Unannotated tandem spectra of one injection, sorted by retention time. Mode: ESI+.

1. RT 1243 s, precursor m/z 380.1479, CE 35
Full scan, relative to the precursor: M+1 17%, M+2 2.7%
148.015	3
156.982	8
205.018	24
233.048	100
362.222	4

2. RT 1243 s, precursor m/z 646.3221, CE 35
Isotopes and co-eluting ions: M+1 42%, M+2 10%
226.173	8
244.233	31
314.129	8
315.310	12
332.096	6
385.061	5
446.283	6
517.403	20
611.325	4
628.379	100

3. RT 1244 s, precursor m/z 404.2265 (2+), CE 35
244.084	81
386.868	16
394.309	15
395.641	42
542.342	15
546.512	17
547.473	38
564.417	100
565.446	18
661.489	11

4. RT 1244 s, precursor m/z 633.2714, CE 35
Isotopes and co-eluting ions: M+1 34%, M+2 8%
243.172	11
374.114	19
423.244	12
441.149	18
451.118	31
459.146	14
469.142	100
487.274	97
597.170	17
615.250	57

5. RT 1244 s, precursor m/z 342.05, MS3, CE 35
140.080	2
168.236	1
169.081	3
185.047	3
213.100	35
280.083	59
295.789	9
298.049	12
314.204	8
324.111	100

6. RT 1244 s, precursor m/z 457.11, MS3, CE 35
213.033	17
227.083	9
245.176	89
280.125	9
324.023	16
342.031	22
411.199	32
413.145	78
429.153	8
439.254	100

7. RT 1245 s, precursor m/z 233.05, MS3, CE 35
156.938	4
185.113	4
204.985	100

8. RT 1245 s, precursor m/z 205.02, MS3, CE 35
152.617	1
157.083	100

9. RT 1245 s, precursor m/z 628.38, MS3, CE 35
226.148	25
244.207	49
305.262	13
314.193	100
315.366	13
334.129	10
357.206	42
385.142	49
455.321	13
613.171	12

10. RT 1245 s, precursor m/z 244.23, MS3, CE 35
84.132	3
129.021	37
147.206	13
174.801	1
180.980	7
198.197	4
199.014	3
209.361	5
226.196	100
227.168	11

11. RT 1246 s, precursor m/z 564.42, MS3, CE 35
266.035	3
299.241	1
376.230	2
379.361	1
418.453	2
436.422	12
529.382	16
530.573	1
546.423	56
547.388	100

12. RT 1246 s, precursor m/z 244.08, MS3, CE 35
129.161	2
130.059	16
146.966	100
199.197	2
226.133	18
227.129	89

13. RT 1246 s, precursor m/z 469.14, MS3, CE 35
197.070	10
224.775	3
227.338	4
228.287	3
243.154	39
356.109	11
423.169	93
440.573	3
441.232	54
451.180	100

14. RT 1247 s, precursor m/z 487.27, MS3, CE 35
243.175	18
356.291	23
357.703	7
374.322	3
423.122	17
441.097	8
451.098	40
456.882	5
459.184	13
469.219	100

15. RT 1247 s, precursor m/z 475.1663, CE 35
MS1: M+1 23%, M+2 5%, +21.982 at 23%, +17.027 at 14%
213.110	7
245.104	13
262.227	9
263.072	15
295.986	2
324.165	21
327.235	2
342.089	100
439.263	4
457.170	38

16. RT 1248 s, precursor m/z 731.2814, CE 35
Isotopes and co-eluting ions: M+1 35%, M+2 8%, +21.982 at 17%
364.271	2
367.922	2
451.292	3
469.213	8
554.189	2
556.363	2
580.275	67
598.262	100
695.373	2
713.330	24

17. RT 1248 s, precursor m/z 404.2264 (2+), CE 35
244.097	90
266.259	14
386.928	17
394.323	17
395.627	50
542.353	18
547.380	45
564.387	100
565.418	24
661.463	14

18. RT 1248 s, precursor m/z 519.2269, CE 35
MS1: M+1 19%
225.008	32
241.195	24
259.178	85
277.083	82
354.102	100
372.209	61
404.073	12
483.352	22
500.483	12
501.301	73

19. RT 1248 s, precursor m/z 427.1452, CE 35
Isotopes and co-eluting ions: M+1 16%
235.192	7
253.078	8
284.075	10
294.171	8
312.108	45
330.222	5
409.202	100

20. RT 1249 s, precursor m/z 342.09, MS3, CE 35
169.010	3
185.061	4
195.188	1
212.967	55
280.191	86
295.701	6
296.358	1
298.154	16
314.207	4
324.128	100

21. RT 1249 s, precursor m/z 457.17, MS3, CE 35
213.172	5
226.934	10
245.050	74
258.915	5
324.066	13
342.265	15
385.210	5
411.128	22
413.190	53
439.245	100

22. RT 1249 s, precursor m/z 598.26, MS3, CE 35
368.151	3
451.256	4
469.189	2
552.184	2
554.277	2
570.457	1
580.305	100

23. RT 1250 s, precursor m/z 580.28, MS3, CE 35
222.178	2
240.200	5
341.159	3
368.173	28
433.555	4
434.216	10
450.737	9
451.342	100
562.572	5
563.360	7

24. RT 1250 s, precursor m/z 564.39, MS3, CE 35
266.091	2
376.461	3
379.368	2
427.325	3
436.401	16
451.486	3
519.391	3
529.348	13
546.443	60
547.404	100

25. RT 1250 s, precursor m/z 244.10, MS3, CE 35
100.898	1
115.050	2
116.087	2
129.035	6
130.085	12
146.950	89
226.243	10
227.109	100

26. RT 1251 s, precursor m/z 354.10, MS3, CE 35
179.336	3
196.960	6
223.146	12
225.021	100
325.906	14
336.310	5

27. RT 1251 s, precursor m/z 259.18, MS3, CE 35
148.133	2
174.735	5
212.935	11
222.937	25
241.101	100

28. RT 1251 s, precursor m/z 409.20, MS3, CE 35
266.011	3
294.077	100
312.105	33
391.279	3

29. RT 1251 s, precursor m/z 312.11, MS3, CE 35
109.925	1
155.997	1
232.158	2
250.155	3
266.183	14
276.166	5
284.157	100
294.101	22

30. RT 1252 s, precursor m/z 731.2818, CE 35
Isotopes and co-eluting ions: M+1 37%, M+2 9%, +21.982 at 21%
364.242	1
368.264	2
451.292	5
469.214	8
554.243	2
570.193	1
580.180	60
598.188	100
713.370	20

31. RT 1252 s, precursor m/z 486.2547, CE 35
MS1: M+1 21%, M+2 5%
211.012	12
226.153	9
241.139	17
258.127	76
259.138	45
276.191	34
339.327	11
373.297	100
468.253	10
469.154	5

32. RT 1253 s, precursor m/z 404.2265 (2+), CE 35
244.115	92
266.165	13
331.450	13
387.004	20
395.314	16
395.978	40
546.373	17
547.412	35
564.392	100
565.457	26

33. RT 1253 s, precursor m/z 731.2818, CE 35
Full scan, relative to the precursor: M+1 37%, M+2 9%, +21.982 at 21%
368.173	2
451.385	4
469.285	7
554.069	1
580.183	53
581.203	16
598.127	100
599.201	29
713.370	16
714.437	6

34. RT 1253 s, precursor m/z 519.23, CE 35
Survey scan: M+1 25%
197.082	8
225.008	31
240.996	17
259.126	90
277.016	69
354.200	100
372.153	51
404.243	8
483.205	29
501.311	50

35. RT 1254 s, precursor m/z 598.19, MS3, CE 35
368.187	5
451.261	4
469.063	4
554.187	2
580.270	100
581.270	2

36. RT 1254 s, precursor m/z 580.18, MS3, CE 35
212.053	5
240.077	5
323.989	2
341.073	3
368.221	31
434.150	2
451.253	100
535.370	2
562.508	3
563.471	9

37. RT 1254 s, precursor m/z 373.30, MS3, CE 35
115.204	2
198.222	3
209.239	6
226.094	100
258.069	11
259.215	8
276.156	11
286.193	1
355.158	5
356.266	52

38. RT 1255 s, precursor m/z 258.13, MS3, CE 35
82.935	15
110.875	2
128.994	39
148.079	4
212.153	79
240.212	100
241.105	3

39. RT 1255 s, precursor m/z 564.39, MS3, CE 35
379.391	1
401.435	1
408.601	2
436.375	11
519.309	3
529.297	22
530.399	4
546.410	53
547.417	100
548.413	4

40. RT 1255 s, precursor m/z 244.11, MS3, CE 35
100.941	1
129.049	1
129.978	7
146.966	100
198.236	1
199.117	1
226.066	6
227.147	92

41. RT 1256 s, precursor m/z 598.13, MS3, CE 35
368.225	3
451.269	5
469.377	3
580.186	100

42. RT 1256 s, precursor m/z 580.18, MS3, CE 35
194.096	2
212.206	5
239.947	5
324.015	4
368.148	28
433.265	3
451.204	100
552.328	3
562.212	2
563.291	10

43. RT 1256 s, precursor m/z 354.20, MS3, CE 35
141.158	3
144.059	2
180.245	1
197.220	20
207.040	12
209.263	2
225.052	100
317.900	1
326.073	21
336.149	4

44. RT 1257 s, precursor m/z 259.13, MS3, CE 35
129.959	1
148.124	2
213.129	6
223.081	7
241.134	100

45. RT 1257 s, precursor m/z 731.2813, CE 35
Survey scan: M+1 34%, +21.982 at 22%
368.129	2
451.232	4
469.280	7
492.329	1
554.274	1
580.222	57
598.195	100
695.338	1
713.313	21

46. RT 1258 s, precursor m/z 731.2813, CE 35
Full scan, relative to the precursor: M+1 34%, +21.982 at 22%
451.366	3
469.229	7
470.272	2
554.164	2
580.249	49
581.293	14
598.179	100
599.256	23
713.345	12
714.314	6

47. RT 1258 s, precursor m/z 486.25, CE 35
211.061	15
241.045	14
258.095	86
259.058	55
276.100	43
339.312	12
373.214	100
399.101	6
468.222	15
469.349	7

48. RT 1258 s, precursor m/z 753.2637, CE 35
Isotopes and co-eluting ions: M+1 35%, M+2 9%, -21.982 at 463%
463.341	8
491.260	16
576.344	12
592.394	42
602.377	7
620.351	100
638.361	71
709.407	14
735.389	46
736.366	24

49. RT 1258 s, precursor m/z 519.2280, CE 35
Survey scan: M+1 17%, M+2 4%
197.034	9
224.974	37
241.096	22
259.113	68
277.146	70
354.092	100
372.135	47
465.226	7
483.248	39
501.182	72

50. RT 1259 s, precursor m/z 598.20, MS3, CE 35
368.132	4
451.179	5
469.340	3
554.239	2
580.202	100
581.076	1

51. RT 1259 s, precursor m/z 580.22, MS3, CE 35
212.093	2
240.163	5
323.921	3
351.170	2
368.163	30
433.209	4
434.244	3
451.346	100
562.480	4
563.429	10

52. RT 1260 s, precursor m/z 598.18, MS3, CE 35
368.092	4
451.209	6
469.109	3
554.130	2
580.247	100
581.156	1

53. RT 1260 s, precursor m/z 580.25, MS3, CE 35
212.102	3
240.114	4
323.104	2
341.215	2
368.167	31
434.093	3
451.205	100
552.156	2
562.608	3
563.310	8

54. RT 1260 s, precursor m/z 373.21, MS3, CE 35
115.045	3
197.997	6
226.046	100
258.222	4
259.127	4
276.198	13
286.070	2
355.217	7
356.223	46

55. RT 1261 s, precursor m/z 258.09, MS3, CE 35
83.029	19
128.948	35
212.145	83
212.869	2
240.097	100
241.263	6

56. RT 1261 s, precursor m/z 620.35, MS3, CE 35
390.344	4
447.375	21
463.245	33
473.387	8
491.337	100
548.513	4
576.424	59
592.452	63
602.432	38
603.435	7

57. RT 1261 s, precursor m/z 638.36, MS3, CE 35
390.346	13
408.212	9
447.328	16
463.311	42
473.247	8
491.298	38
509.366	100
594.343	17
620.296	39
621.345	24

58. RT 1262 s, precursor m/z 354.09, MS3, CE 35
163.248	1
179.967	1
197.093	23
207.271	4
225.065	100
325.998	20

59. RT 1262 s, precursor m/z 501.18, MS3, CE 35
213.364	7
225.019	17
241.157	6
259.095	46
277.004	31
354.213	100
451.935	6
481.384	9
483.173	39
484.287	7

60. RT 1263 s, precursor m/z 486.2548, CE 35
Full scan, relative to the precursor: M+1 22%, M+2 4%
211.061	9
241.083	18
258.126	88
259.065	52
276.134	41
321.339	8
339.337	17
373.301	100
398.860	12
468.230	20

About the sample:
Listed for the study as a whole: food metagenome, blank sample
MS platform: LTQ-FT (Thermo Fisher Scientific)
Sample: food: Cheeses (processed); organism: food metagenome
Title: Untargeted metabolome analysis of foods using LC-MS (1)
Accession: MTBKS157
